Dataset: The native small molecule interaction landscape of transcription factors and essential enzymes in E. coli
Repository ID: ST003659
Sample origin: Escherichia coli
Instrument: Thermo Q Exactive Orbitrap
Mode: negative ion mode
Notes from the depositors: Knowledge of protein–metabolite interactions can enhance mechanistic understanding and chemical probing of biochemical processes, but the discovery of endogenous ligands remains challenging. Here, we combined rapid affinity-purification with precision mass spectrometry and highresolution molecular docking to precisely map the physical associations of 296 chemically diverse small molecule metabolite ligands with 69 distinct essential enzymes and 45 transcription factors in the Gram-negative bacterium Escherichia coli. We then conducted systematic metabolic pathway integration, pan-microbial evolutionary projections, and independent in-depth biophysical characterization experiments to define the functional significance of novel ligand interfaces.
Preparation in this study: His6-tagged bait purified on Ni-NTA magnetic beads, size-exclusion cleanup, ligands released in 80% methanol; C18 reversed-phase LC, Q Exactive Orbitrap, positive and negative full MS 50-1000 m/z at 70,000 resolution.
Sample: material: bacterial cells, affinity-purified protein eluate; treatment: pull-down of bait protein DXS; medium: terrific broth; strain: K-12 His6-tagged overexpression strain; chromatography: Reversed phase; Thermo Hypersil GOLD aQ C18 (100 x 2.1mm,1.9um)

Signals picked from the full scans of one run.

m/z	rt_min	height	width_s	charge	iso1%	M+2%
269.248	7.59	3.3e6	8	1	17	2
279.123	7.59	8.1e5	6	-	-	-
788.975	7.59	6.1e5	5	-	-	-
133.065	7.59	2.4e5	6	-	-	-
359.262	7.59	1.6e5	26	-	-	-
163.060	7.61	6.8e5	15	-	-	-
193.071	7.61	3.4e5	7	-	-	-
299.259	7.61	2.7e5	6	-	-	-
441.251	7.61	2.5e5	5	-	-	-
459.202	7.61	2.1e5	5	-	-	-
272.883	7.61	1.8e5	16	-	-	-
485.278	7.63	6.6e5	5	-	-	-
529.304	7.65	5.7e5	5	-	-	-
573.331	7.67	3.9e5	5	-	-	-
617.357	7.67	2.7e5	4	-	-	-
339.199	7.69	8.2e6	8	1	21	4
135.044	7.69	2.6e6	6	1	8	-
347.243	7.69	9.4e5	5	1	18	-
389.254	7.69	5.4e5	31	-	-	-
307.195	7.73	4.2e5	5	-	-	-
337.205	7.75	4.1e6	5	1	18	-
413.196	7.75	5.0e5	7	1	28	-
295.264	7.75	3.4e5	5	-	-	-
267.091	7.77	3.0e6	6	-	-	-
251.059	7.77	8.3e5	5	-	-	-
268.090	7.77	3.6e5	5	-	-	-
269.087	7.77	3.1e5	5	-	-	-
417.249	7.77	2.0e5	24	-	-	-
125.899	7.77	1.8e5	11	-	-	-
283.264	7.83	8.9e7	5	1	20	2
473.282	7.83	4.8e5	5	-	-	-
423.384	7.83	2.3e5	7	1	38	-
417.211	7.83	1.6e5	8	-	-	-
353.215	7.83	1.6e5	7	-	-	-
381.231	7.85	2.8e6	5	1	19	-
165.040	7.87	1.2e6	7	-	-	-
239.059	7.87	7.2e5	7	-	-	-
125.899	7.87	1.5e5	16	-	-	-
166.039	7.87	1.4e5	7	-	-	-
321.210	7.89	1.2e6	5	-	-	-
313.078	7.89	1.1e6	6	-	-	-
425.257	7.89	1.1e6	5	-	-	-
297.047	7.89	2.2e5	6	-	-	-
314.077	7.89	2.0e5	5	-	-	-
315.075	7.89	1.5e5	5	-	-	-
351.221	7.91	1.9e5	5	-	-	-
469.283	7.93	7.0e5	5	-	-	-
513.309	7.95	3.5e5	4	-	-	-
564.343	7.97	2.1e5	5	-	-	-
297.279	8.03	1.8e5	6	-	-	-
409.262	8.13	3.0e5	5	-	-	-
235.170	8.17	1.6e5	8	-	-	-
311.295	8.21	1.2e6	6	1	20	-
295.122	8.21	5.4e5	6	-	-	-
364.270	8.23	4.1e5	11	1	19	-
207.138	8.23	1.4e5	69	-	-	-
375.275	8.25	4.3e5	6	-	-	-
465.430	8.25	3.2e5	8	1	34	-
329.305	8.25	2.8e5	15	-	-	-
421.281	8.25	1.5e5	36	-	-	-
341.109	8.29	2.8e5	5	-	-	-
385.259	8.31	2.5e5	35	-	-	-
389.218	8.31	1.9e5	46	-	-	-
193.071	8.33	2.7e6	6	-	-	-
267.091	8.33	2.3e6	6	-	-	-
165.040	8.33	2.0e6	6	-	-	-
251.059	8.33	6.5e5	6	-	-	-
149.008	8.33	4.9e5	7	-	-	-
268.090	8.33	2.7e5	6	-	-	-
194.071	8.33	2.6e5	5	-	-	-
269.087	8.33	2.2e5	6	-	-	-
166.039	8.33	2.0e5	6	-	-	-
177.040	8.33	1.5e5	5	-	-	-
397.332	8.35	2.1e5	6	-	-	-
329.288	8.39	1.4e7	37	-	-	-
1161.706	8.39	3.2e5	5	-	-	-
205.159	8.41	6.9e6	5	1	15	-
897.549	8.41	1.1e6	6	1	50	-
941.575	8.41	9.4e5	6	1	61	19
985.602	8.41	8.8e5	6	1	57	17
1029.628	8.41	6.9e5	6	1	55	19
809.497	8.41	6.8e5	6	1	51	-
1073.653	8.41	5.1e5	6	1	68	-
297.047	8.41	4.3e5	6	-	-	-
357.283	8.41	3.9e5	26	1	22	-
765.471	8.41	3.7e5	6	1	51	-
1117.680	8.41	3.4e5	7	1	81	-
853.523	8.43	9.9e5	6	1	45	-
327.309	8.45	1.4e7	26	1	22	3
330.291	8.45	3.0e6	35	1	10	-
331.284	8.45	5.8e5	35	-	-	-
343.267	8.45	3.7e5	32	-	-	-
345.283	8.45	3.5e5	32	1	23	-
401.327	8.45	1.6e5	40	-	-	-
301.165	8.45	1.4e5	88	-	-	-
955.591	8.47	1.7e5	5	-	-	-
911.565	8.47	1.6e5	5	-	-	-
867.539	8.47	1.4e5	5	-	-	-
387.275	8.54	2.3e6	32	1	25	12
343.303	8.54	1.5e5	34	-	-	-
462.295	8.54	1.4e5	60	-	-	-
405.286	8.56	3.6e7	37	1	27	6
331.267	8.56	6.5e6	42	1	19	3
479.304	8.56	2.6e6	61	-	-	-
407.265	8.56	1.7e6	47	1	24	-
168.998	8.56	1.3e6	62	-	-	-
219.175	8.56	1.3e6	8	1	14	-
329.251	8.56	1.0e6	46	1	15	-
403.270	8.56	9.4e5	41	1	22	-
150.988	8.56	8.9e5	67	-	-	-
391.234	8.56	6.3e5	37	1	22	-
154.946	8.56	5.1e5	85	-	-	-
169.031	8.56	5.1e5	57	-	-	-
226.986	8.56	5.1e5	58	-	-	-
716.523	8.56	4.8e5	33	1	52	-
231.087	8.56	4.2e5	113	-	-	-
466.254	8.56	3.4e5	38	-	-	-
419.265	8.56	3.4e5	35	-	-	-
419.301	8.56	2.7e5	37	-	-	-
742.539	8.56	2.6e5	27	1	41	-
152.967	8.56	2.6e5	63	-	-	-
467.231	8.56	2.4e5	36	-	-	-
449.221	8.56	2.3e5	41	-	-	-
447.242	8.56	1.9e5	57	-	-	-
327.236	8.56	1.9e5	45	-	-	-
175.060	8.56	1.8e5	108	-	-	-
463.238	8.56	1.6e5	52	-	-	-
303.236	8.56	1.5e5	25	-	-	-
690.507	8.56	1.5e5	31	-	-	-
169.998	8.56	1.4e5	52	-	-	-
359.298	8.56	1.4e5	37	-	-	-
401.254	8.56	1.3e5	49	-	-	-
467.250	8.56	1.3e5	36	-	-	-
461.258	8.56	1.3e5	41	-	-	-
401.291	8.56	1.3e5	38	-	-	-
161.912	8.56	1.3e5	19	-	-	-
357.319	8.56	1.3e5	41	-	-	-
323.153	8.62	4.5e5	5	-	-	-
339.326	8.64	3.9e5	6	-	-	-
377.254	8.64	1.3e5	14	-	-	-
167.019	8.66	9.0e5	75	-	-	-
172.957	8.66	8.2e5	85	-	-	-
108.995	8.66	1.6e5	28	-	-	-
507.478	8.70	2.8e5	9	-	-	-
387.239	8.70	1.4e5	58	-	-	-
465.270	8.72	2.8e5	56	-	-	-
432.296	8.72	2.6e5	39	-	-	-
321.192	8.76	3.2e5	13	-	-	-
295.121	8.76	1.6e5	10	-	-	-
403.306	8.78	1.9e6	53	1	31	-
395.389	8.78	1.6e6	8	1	32	-
465.252	8.78	1.1e6	55	-	-	-
480.306	8.78	8.0e5	63	-	-	-
477.325	8.78	7.4e5	53	1	38	-
461.294	8.78	5.6e5	54	-	-	-
464.275	8.78	4.6e5	65	-	-	-
367.197	8.78	3.7e5	8	-	-	-
443.242	8.78	3.4e5	54	-	-	-
433.316	8.78	2.7e5	48	-	-	-
481.283	8.78	2.6e5	54	-	-	-
437.239	8.78	2.3e5	28	-	-	-
376.260	8.78	2.1e5	50	-	-	-
484.264	8.78	2.0e5	49	-	-	-
541.250	8.78	2.0e5	82	-	-	-
641.572	8.78	1.5e5	20	-	-	-
341.124	8.78	1.4e5	17	-	-	-
525.219	8.78	1.4e5	24	-	-	-
529.267	8.80	1.5e5	30	-	-	-
374.272	8.80	1.4e5	33	-	-	-
375.166	8.80	1.3e5	20	-	-	-
183.102	8.83	1.7e5	93	-	-	-
697.290	8.87	8.0e5	5	-	-	-
681.295	8.87	5.3e5	5	-	-	-
409.244	8.87	1.5e5	50	-	-	-
375.257	8.89	9.1e5	47	-	-	-
155.001	8.89	1.6e5	48	-	-	-
445.241	8.89	1.5e5	79	-	-	-
483.262	8.91	5.6e5	50	-	-	-
481.302	8.91	2.5e5	56	-	-	-
433.244	8.91	2.1e5	54	-	-	-
523.239	8.91	1.9e5	53	-	-	-
265.034	8.91	1.7e5	12	-	-	-
203.092	8.91	1.5e5	91	-	-	-
390.257	8.91	1.3e5	50	-	-	-
140.985	8.93	8.9e5	38	-	-	-
291.144	8.97	1.6e5	88	-	-	-
467.285	9.09	2.0e5	52	-	-	-
244.118	9.09	1.5e5	20	-	-	-
377.272	9.10	9.0e6	56	1	22	3
250.144	9.10	4.6e5	5	-	-	-
793.568	9.10	3.3e5	47	-	-	-
501.229	9.10	3.2e5	47	1	44	-
392.291	9.10	1.7e5	47	-	-	-
231.123	9.10	1.5e5	69	-	-	-
170.045	9.10	1.3e5	24	-	-	-
283.191	9.10	1.3e5	85	-	-	-
367.243	9.12	3.9e5	57	-	-	-
463.291	9.16	2.3e5	61	-	-	-
794.571	9.16	2.1e5	57	-	-	-
470.260	9.16	1.8e5	65	-	-	-
339.290	9.16	1.5e5	38	-	-	-
369.240	9.16	1.5e5	43	-	-	-
385.295	9.20	2.0e5	61	-	-	-
299.186	9.20	1.3e5	34	-	-	-
512.259	9.22	2.9e5	53	-	-	-
379.280	9.24	2.3e5	47	-	-	-
110.023	9.24	1.4e5	44	-	-	-
641.090	9.26	5.7e5	6	-	-	-
527.322	9.26	1.7e5	8	-	-	-
311.113	9.26	1.4e5	50	-	-	-
154.050	9.26	1.3e5	39	-	-	-
453.270	9.28	1.1e6	60	1	32	-
435.260	9.28	8.1e5	43	1	26	-
391.288	9.28	6.1e5	75	-	-	-
648.418	9.28	2.1e5	47	-	-	-
717.569	9.28	1.6e5	49	-	-	-
267.124	9.28	1.6e5	29	-	-	-
619.299	9.28	1.5e5	14	-	-	-
130.991	9.28	1.4e5	32	-	-	-
425.231	9.28	1.4e5	29	-	-	-
511.257	9.30	9.4e5	54	-	-	-
165.054	9.30	1.4e5	43	-	-	-
439.246	9.35	1.4e5	37	-	-	-
825.107	9.47	7.7e5	5	-	-	-
521.314	9.47	1.6e5	32	-	-	-
125.899	9.49	1.4e5	23	-	-	-
1173.759	9.59	4.2e5	12	1	81	-
265.265	9.59	1.7e5	13	-	-	-
389.181	9.59	1.4e5	12	-	-	-
747.437	9.59	1.3e5	6	-	-	-
409.404	9.61	1.6e5	12	-	-	-
367.358	9.62	1.4e5	10	-	-	-
1175.775	9.72	5.7e6	9	1	82	35
1211.752	9.72	9.9e5	14	1	80	62
1238.771	9.72	3.4e5	17	1	90	43
1441.929	9.72	2.7e5	17	1	95	-
1221.780	9.72	2.3e5	13	-	-	-
894.205	9.89	1.9e5	7	-	-	-
239.059	9.91	3.7e6	9	-	-	-
313.078	9.91	1.4e6	9	-	-	-
877.215	9.91	1.1e6	9	-	-	-
878.216	9.91	1.0e6	8	1	86	-
867.186	9.91	3.5e5	8	-	-	-
869.184	9.91	2.9e5	8	-	-	-
881.212	9.91	2.6e5	9	-	-	-
167.037	9.91	1.3e5	5	-	-	-
223.028	9.93	2.6e6	9	-	-	-
165.040	9.93	2.1e6	9	-	-	-
149.008	9.93	6.1e5	9	-	-	-
240.058	9.93	4.5e5	10	-	-	-
314.077	9.93	3.5e5	8	-	-	-
